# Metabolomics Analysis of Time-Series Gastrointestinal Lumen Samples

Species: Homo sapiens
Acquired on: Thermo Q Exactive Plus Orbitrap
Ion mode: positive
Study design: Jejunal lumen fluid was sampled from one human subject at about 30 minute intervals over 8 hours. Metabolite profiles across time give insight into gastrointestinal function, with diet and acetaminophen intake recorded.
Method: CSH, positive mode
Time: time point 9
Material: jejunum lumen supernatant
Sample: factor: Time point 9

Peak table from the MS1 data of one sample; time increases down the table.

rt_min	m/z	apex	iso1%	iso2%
5.95	624.6427	3.0e5	46	-
5.95	803.5472	3.0e5	53	-
5.95	279.2332	2.8e5	12	-
5.95	638.6589	2.5e5	36	-
5.95	602.5200	2.1e5	24	-
5.95	466.8870	1.8e5	-	-
5.95	691.5148	1.8e5	51	-
5.95	534.8746	1.5e5	-	-
5.95	456.8581	1.1e5	-	-
5.95	410.8578	1.0e5	-	-
5.96	540.5374	4.6e5	33	-
5.96	346.8823	1.2e5	-	-
5.97	320.2575	3.1e5	26	-
5.97	420.8868	2.9e5	-	-
5.97	683.5244	2.8e5	39	-
5.97	472.9041	2.7e5	-	-
5.97	488.8745	2.0e5	-	-
5.97	297.2914	1.6e5	-	-
5.97	436.3292	1.5e5	-	-
5.97	598.8504	1.3e5	-	-
5.97	218.0853	1.3e5	-	-
5.98	172.2067	2.0e5	-	-
5.98	173.0792	1.4e5	-	-
5.98	706.6004	1.3e5	-	-
5.98	469.3308	1.0e5	-	-
5.98	294.9402	2.4e5	-	-
5.98	318.2418	2.1e5	-	-
5.98	214.0646	1.5e5	-	-
5.98	258.1508	1.3e5	-	-
5.98	414.8700	1.3e5	-	-
5.99	655.4727	3.4e5	-	-
5.99	196.1200	1.0e5	-	-
6.00	540.8917	2.8e5	-	-
6.00	662.5746	1.8e5	-	-
6.00	530.8626	1.1e5	-	-
6.01	214.9583	1.4e5	-	-
6.01	213.2283	1.4e5	-	-
6.01	1075.7183	4.4e5	-	-
6.01	178.1346	1.2e5	-	-
6.02	688.4484	2.9e5	-	-
6.04	821.4145	3.7e5	-	-
6.04	168.0576	3.3e5	-	-
6.04	159.0273	2.5e5	-	-
6.04	636.5508	2.0e5	-	-
6.04	712.5257	1.8e5	-	-
6.04	166.3665	1.3e5	-	-
6.05	177.3763	3.3e5	-	-
6.05	633.4112	2.2e5	-	-
6.05	663.1338	5.0e5	-	-
6.05	680.8030	3.1e5	-	-
6.05	664.7682	1.4e5	-	-
6.06	233.0373	5.1e5	-	-
6.06	153.0704	4.5e5	-	-
6.06	215.0263	1.7e5	-	-
6.07	792.6095	6.9e5	31	-
6.07	191.3970	5.9e5	-	-
6.07	765.4985	5.6e5	-	-
6.07	1398.9937	5.5e5	124	-
6.07	723.5130	5.4e5	-	-
6.07	187.8930	5.4e5	-	-
6.07	765.6624	5.2e5	-	-
6.07	177.1301	5.1e5	-	-
6.07	149.4349	4.7e5	-	-
6.07	170.3729	4.6e5	-	-
6.07	142.0044	4.5e5	-	-
6.07	1364.8654	3.9e5	-	-
6.07	149.2154	3.4e5	-	-
6.07	152.3265	3.1e5	-	-
6.07	177.3807	2.8e5	-	-
6.07	889.4016	2.3e5	-	-
6.07	335.7274	2.3e5	-	-
6.07	536.5332	2.2e5	-	-
6.07	335.9781	2.2e5	-	-
6.07	1356.9488	2.1e5	101	-
6.07	231.1239	2.1e5	-	-
6.07	152.4381	2.0e5	-	-
6.07	750.9395	1.9e5	-	-
6.07	648.4315	1.6e5	-	-
6.07	149.7627	1.5e5	-	-
6.07	149.8742	1.4e5	-	-
6.07	663.7647	5.1e5	-	-
6.08	743.3965	1.4e5	-	-
6.09	214.1460	6.1e5	-	-
6.09	1363.8607	2.9e5	-	-
6.11	214.0354	6.7e5	-	-
6.11	1075.7182	4.8e5	66	-
6.12	122.0969	1.5e5	-	-
6.12	540.8917	2.7e5	-	-
6.13	135.1021	6.3e5	-	-
6.13	722.5137	1.5e5	-	-
6.14	214.1095	2.5e5	-	-
6.14	346.8823	1.2e5	-	-
6.14	196.1576	1.1e5	-	-
6.14	160.0317	1.1e5	-	-
6.14	144.1388	1.0e5	-	-
6.15	608.5271	1.6e5	-	-
6.16	139.1235	6.6e5	-	-
6.16	214.1445	4.9e5	-	-
6.16	520.4745	2.8e5	19	-
6.16	198.1964	1.3e5	-	-
6.16	530.8627	1.3e5	-	-
6.16	124.0874	1.3e5	-	-
6.16	541.4041	1.3e5	-	-
6.16	492.8861	1.0e5	-	-
6.17	214.0748	5.0e5	-	-
6.17	548.5063	1.6e5	-	-
6.18	214.1510	4.4e5	-	-
6.19	198.1963	1.5e5	-	-
6.19	214.9578	1.4e5	-	-
6.19	213.2285	1.4e5	-	-
6.19	436.3290	1.3e5	-	-
6.19	663.5782	1.6e5	-	-
6.19	297.2632	1.3e5	-	-
6.19	180.1602	1.3e5	-	-
6.20	214.0320	6.7e5	13	-
6.20	689.5144	6.7e5	46	7
6.20	336.2522	2.0e5	-	-
6.20	705.4882	2.0e5	21	-
6.20	466.8871	1.5e5	-	-
6.20	416.3750	1.3e5	-	-
6.20	214.1199	1.3e5	-	-
6.20	410.8579	1.1e5	-	-
6.20	196.1193	1.1e5	-	-
6.21	131.1634	6.8e5	-	-
6.21	684.5588	2.5e5	43	-
6.21	704.6219	1.9e5	47	-
6.21	209.2020	1.0e5	-	-
6.22	662.5753	2.9e5	-	-
6.22	762.6037	1.9e5	58	-
6.22	456.8581	1.1e5	-	-
6.22	627.4986	1.6e5	52	-
6.22	398.8990	1.2e5	31	-
6.22	794.6145	1.1e5	37	-
6.23	214.1061	5.1e5	-	-
6.23	488.8745	2.1e5	-	-
6.23	430.2452	1.9e5	-	-
6.23	214.1132	1.8e5	-	-
6.23	196.1599	1.6e5	-	-
6.23	178.1235	1.1e5	-	-
6.23	196.2194	1.1e5	-	-
6.25	214.0297	4.3e5	-	-
6.25	352.8990	2.7e5	-	-
6.25	534.8746	1.5e5	-	-
6.25	173.0792	1.2e5	-	-
6.25	130.1617	1.3e5	-	-
6.25	258.1508	1.3e5	-	-
6.26	214.1165	1.3e5	-	-
6.26	237.0774	1.1e5	-	-
6.26	140.9979	1.0e5	-	-
6.27	568.5687	4.4e5	39	-
6.28	429.2418	6.4e5	-	-
6.28	356.9108	2.8e5	-	-
6.28	196.1806	1.8e5	-	-
6.28	218.9207	1.7e5	-	-
6.28	198.1967	1.5e5	-	-
6.28	563.4669	1.1e5	-	-
6.28	472.9039	3.0e5	-	-
6.28	414.8699	1.1e5	-	-
6.29	462.8748	1.0e5	-	-
6.30	608.8793	1.9e5	-	-
6.31	424.8983	2.0e5	-	-
6.31	598.8505	1.3e5	-	-
6.32	194.1183	3.4e5	-	-
6.32	803.5470	2.4e5	61	-
6.32	252.0468	1.4e5	-	-
6.32	422.8834	1.1e5	-	-
6.32	524.8454	1.1e5	-	-
6.32	214.1445	4.7e5	-	-
6.32	214.0676	1.7e5	-	-
6.32	676.8667	1.2e5	-	-
6.33	135.1020	5.3e5	-	-
6.33	141.1391	1.1e5	-	-
6.33	218.1522	1.0e5	-	-
6.34	210.0592	1.1e5	-	-
6.35	196.1805	1.6e5	-	-
6.35	138.0919	1.2e5	-	-
6.36	449.3392	3.4e5	31	-
6.36	832.5087	3.3e5	-	-
6.36	589.4826	2.7e5	42	-
6.36	415.2742	2.4e5	-	-
6.36	900.4966	1.9e5	59	-
6.36	908.6531	1.5e5	-	-
6.36	352.2473	1.3e5	-	-
6.36	291.2443	1.2e5	-	-
6.36	579.5373	1.2e5	-	-
6.36	140.9976	1.1e5	-	-
6.36	592.5315	1.3e5	-	-
6.36	422.3282	1.2e5	-	-
6.36	968.4839	1.2e5	-	-
6.36	822.4794	1.1e5	-	-
6.37	214.0679	2.3e5	-	-
6.37	151.0971	2.1e5	-	-
6.37	436.3287	2.1e5	16	-
6.38	218.0853	1.5e5	-	-
6.39	828.6961	1.5e5	-	-
6.39	564.5011	1.3e5	-	-
6.39	214.0343	6.9e5	-	-
6.39	215.1058	1.1e5	-	-
6.39	359.3283	1.0e5	-	-
6.40	688.5906	3.7e5	46	-
